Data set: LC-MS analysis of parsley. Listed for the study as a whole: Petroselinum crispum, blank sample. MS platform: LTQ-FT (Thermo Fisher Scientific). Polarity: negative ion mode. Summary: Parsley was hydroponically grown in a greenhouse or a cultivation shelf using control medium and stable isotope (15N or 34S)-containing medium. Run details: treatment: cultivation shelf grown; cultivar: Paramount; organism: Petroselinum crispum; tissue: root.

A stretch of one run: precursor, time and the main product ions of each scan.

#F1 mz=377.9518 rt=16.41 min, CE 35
243.9950[100];
271.9122[95];
273.9515[16];
287.8978[11];
289.7360[7];
306.2230[5];
333.9813[92];
341.1473[37];
342.2543[6];
359.9545[18]

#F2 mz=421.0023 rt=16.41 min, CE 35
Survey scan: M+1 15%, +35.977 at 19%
172.9666[3];
191.0491[100];
316.9397[2];
377.1141[2];
402.0866[2];
403.0005[9]

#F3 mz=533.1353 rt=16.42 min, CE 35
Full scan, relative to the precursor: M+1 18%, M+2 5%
238.1316[38];
298.1601[32];
325.2021[34];
340.9401[22];
341.7990[40];
399.9576[19];
436.2285[66];
444.0559[100];
516.0268[23]

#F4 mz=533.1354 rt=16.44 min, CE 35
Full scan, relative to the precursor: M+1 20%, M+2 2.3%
312.2532[12];
329.1669[49];
341.8081[41];
343.9725[30];
360.2782[27];
399.0024[18];
418.1777[42];
436.1719[100];
445.6575[33];
459.8322[14];
516.4150[11]

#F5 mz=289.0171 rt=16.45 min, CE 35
114.9894[6];
132.9845[100];
191.1269[15];
228.9291[41];
242.1072[2];
243.0682[2];
271.1052[11]

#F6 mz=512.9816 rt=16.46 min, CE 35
170.9122[24];
320.9997[6];
341.1595[100];
355.3136[3];
370.8971[9];
378.9041[7];
397.4367[3];
408.7792[11];
415.3580[7];
423.0097[10];
483.7277[9];
495.1125[15]

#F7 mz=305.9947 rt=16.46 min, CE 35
115.0336[8];
116.0535[7];
128.0295[5];
133.0113[100];
134.0291[90];
142.8947[3];
146.0576[6];
177.0174[3];
178.9095[3];
196.8299[2];
254.1199[38];
272.1710[47];
276.3235[3];
288.1920[29]

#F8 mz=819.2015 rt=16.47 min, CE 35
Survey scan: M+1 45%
474.7877[27];
627.6066[31];
647.4051[100];
684.9307[30];
798.8060[26];
801.5949[54]

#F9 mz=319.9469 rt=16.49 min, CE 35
174.9992[2];
205.0636[4];
246.9304[5];
254.1638[2];
258.9225[3];
261.0131[100];
275.3090[2];
275.9765[10];
276.9178[5];
303.1527[14]

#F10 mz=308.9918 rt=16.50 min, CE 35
133.0649[4];
291.0198[100]

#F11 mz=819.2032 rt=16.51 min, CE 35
312.8126[21];
477.4185[46];
627.0831[34];
647.2972[100];
667.0229[16];
756.8152[60]

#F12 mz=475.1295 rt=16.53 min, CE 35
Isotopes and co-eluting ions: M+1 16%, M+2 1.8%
132.9961[100];
191.1915[6];
253.9790[14];
273.2389[8];
296.7947[14];
320.1063[5];
329.1291[28];
371.0983[31];
385.1909[32];
413.1865[19];
427.2220[6];
454.9469[8];
457.1320[58]
